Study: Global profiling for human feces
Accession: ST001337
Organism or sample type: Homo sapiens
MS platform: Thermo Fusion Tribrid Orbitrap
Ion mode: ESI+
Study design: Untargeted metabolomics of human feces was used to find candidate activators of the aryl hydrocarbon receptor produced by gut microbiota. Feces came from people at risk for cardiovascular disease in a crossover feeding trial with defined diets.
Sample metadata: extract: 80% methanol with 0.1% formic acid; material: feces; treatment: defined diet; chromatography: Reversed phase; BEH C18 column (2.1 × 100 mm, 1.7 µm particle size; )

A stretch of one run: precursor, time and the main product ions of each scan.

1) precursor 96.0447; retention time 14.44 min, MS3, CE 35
68.0493, 10% / 78.0346, 12% / 91.5439, 8% / 96.0445, 100%

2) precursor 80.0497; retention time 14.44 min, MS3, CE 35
53.0390, 17% / 71.2694, 4% / 80.0497, 100%

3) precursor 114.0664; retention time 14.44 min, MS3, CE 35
64.0137, 92% / 92.2543, 100%

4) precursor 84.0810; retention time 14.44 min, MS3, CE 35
52.5726, 83% / 52.7522, 69% / 52.7710, 70% / 53.7722, 80% / 54.7250, 87% / 55.1902, 100% / 57.2830, 89% / 58.2109, 88% / 59.6741, 73% / 59.9254, 79% / 62.0108, 96% / 62.0816, 79% / 62.1151, 79% / 70.8336, 80% / 70.8873, 70% / 72.7478, 97% / 73.2454, 93% / 74.0073, 78% / 74.1536, 75%

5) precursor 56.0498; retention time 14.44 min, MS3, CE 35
52.4287, 92% / 53.7746, 100%

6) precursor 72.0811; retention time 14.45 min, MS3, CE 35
55.0545, 41% / 57.0578, 37% / 72.0811, 100%

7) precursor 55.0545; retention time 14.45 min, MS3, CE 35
51.4008, 100%

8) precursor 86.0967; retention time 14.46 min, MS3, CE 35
50.6332, 46% / 57.0720, 55% / 57.1019, 51% / 61.1955, 48% / 63.0635, 50% / 86.0966, 100%

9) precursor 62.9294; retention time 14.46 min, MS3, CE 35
53.5687, 72% / 62.9291, 100%

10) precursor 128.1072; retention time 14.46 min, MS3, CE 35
52.0296, 77% / 52.5075, 78% / 59.9243, 84% / 60.7342, 73% / 64.3114, 100% / 65.0578, 74% / 67.4239, 75% / 68.5219, 82% / 76.1619, 78% / 76.7571, 79% / 79.4832, 78% / 87.1042, 79% / 92.7882, 75% / 93.1706, 77% / 95.0201, 77% / 95.3484, 94% / 95.6184, 83% / 97.8764, 84% / 102.8387, 79% / 103.8527, 77% / 109.8640, 71% / 110.5005, 75% / 115.0790, 84% / 115.1754, 83% / 117.9959, 80% / 119.7783, 85%

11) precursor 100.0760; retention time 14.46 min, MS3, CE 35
56.0497, 58% / 68.3805, 24% / 100.0759, 100%

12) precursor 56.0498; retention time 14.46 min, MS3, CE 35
50.9800, 46% / 53.0271, 53% / 53.4210, 50% / 54.2901, 60% / 56.0496, 100%

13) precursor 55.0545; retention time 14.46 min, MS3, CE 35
51.1609, 95% / 51.3627, 100% / 51.4743, 85% / 51.5166, 85% / 51.7827, 88% / 52.5710, 97% / 53.4427, 98%

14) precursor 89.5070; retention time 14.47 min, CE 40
50.4133, 27% / 55.3618, 27% / 59.2337, 27% / 63.7203, 28% / 72.0811, 64% / 72.9375, 100% / 74.9981, 35%

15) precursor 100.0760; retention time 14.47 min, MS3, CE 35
50.0109, 27% / 52.2327, 32% / 52.9859, 25% / 54.5000, 29% / 55.3297, 31% / 56.8942, 28% / 58.8161, 29% / 60.5458, 29% / 70.7658, 31% / 71.9015, 26% / 72.1078, 32% / 72.2473, 30% / 77.2046, 32% / 78.4331, 30% / 83.4168, 28% / 84.6639, 28% / 88.6819, 28% / 88.8058, 31% / 94.2962, 31% / 97.7434, 35% / 100.0762, 100%

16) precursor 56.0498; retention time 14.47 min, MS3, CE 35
51.2429, 73% / 56.0497, 100%

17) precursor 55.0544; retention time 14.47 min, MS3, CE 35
50.6412, 100% / 53.4199, 85%

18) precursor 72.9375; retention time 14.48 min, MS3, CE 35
52.1450, 94% / 53.0046, 99% / 56.9288, 80% / 59.3887, 100% / 59.7457, 80% / 63.1720, 85% / 64.6287, 81% / 65.0412, 81% / 68.4044, 77%

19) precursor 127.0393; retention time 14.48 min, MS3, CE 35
95.8355, 41% / 105.0417, 42% / 127.0395, 100%

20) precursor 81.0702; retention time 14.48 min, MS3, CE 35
51.4491, 94% / 53.0388, 100%

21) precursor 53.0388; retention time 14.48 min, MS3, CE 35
51.5627, 88% / 52.4064, 100% / 53.2220, 99%

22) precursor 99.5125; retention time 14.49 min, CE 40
55.0545, 100% / 79.5264, 66%

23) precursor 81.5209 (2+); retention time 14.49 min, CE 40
53.0389, 28% / 54.0343, 16% / 56.9651, 100% / 58.5050, 45% / 67.5102, 25% / 71.2219, 12% / 79.0546, 29% / 146.3201, 13% / 150.8655, 17%

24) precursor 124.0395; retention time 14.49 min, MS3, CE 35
78.0341, 36% / 80.0496, 59% / 83.0606, 13% / 96.0436, 11% / 124.0395, 100%

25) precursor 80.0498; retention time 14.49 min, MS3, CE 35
53.0390, 13% / 53.1498, 4% / 59.4876, 4% / 80.0498, 100%

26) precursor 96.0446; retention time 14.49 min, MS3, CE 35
68.0502, 12% / 78.0341, 15% / 86.5297, 9% / 90.1086, 8% / 96.0449, 100%

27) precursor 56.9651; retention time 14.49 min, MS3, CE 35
52.3756, 51% / 53.9675, 52% / 54.2978, 63% / 54.3218, 61% / 56.9655, 100%

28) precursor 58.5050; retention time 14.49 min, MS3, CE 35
56.6980, 100%

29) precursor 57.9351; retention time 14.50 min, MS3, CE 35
50.5466, 23% / 51.1366, 25% / 57.9352, 100%

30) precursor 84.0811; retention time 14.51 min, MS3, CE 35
55.0547, 9% / 56.0497, 63% / 69.0574, 4% / 84.0809, 100%

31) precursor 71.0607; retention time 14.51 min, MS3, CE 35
55.0300, 36% / 56.0373, 32% / 57.4712, 29% / 64.8235, 27% / 71.0611, 100%

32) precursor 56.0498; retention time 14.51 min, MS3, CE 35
50.7195, 85% / 53.7964, 100%

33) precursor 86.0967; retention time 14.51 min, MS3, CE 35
55.5980, 94% / 63.8478, 100% / 69.9188, 97%

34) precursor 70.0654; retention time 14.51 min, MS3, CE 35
56.8733, 10% / 70.0652, 100%

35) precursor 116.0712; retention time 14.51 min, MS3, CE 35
54.5661, 100% / 83.6786, 97%

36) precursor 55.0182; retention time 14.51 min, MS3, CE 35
50.9887, 100%

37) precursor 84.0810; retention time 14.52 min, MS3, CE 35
53.0284, 4% / 55.0547, 9% / 56.0498, 55% / 66.7293, 4% / 67.0544, 5% / 84.0810, 100%

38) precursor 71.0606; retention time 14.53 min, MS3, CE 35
56.0371, 63% / 68.7399, 39% / 71.0607, 100%

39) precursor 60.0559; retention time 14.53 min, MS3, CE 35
50.7028, 93% / 50.8988, 77% / 53.0709, 100% / 53.5054, 79% / 55.4772, 72%

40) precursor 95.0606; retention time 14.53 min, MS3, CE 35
50.9663, 18% / 54.0343, 27% / 68.0498, 22% / 95.0609, 100%
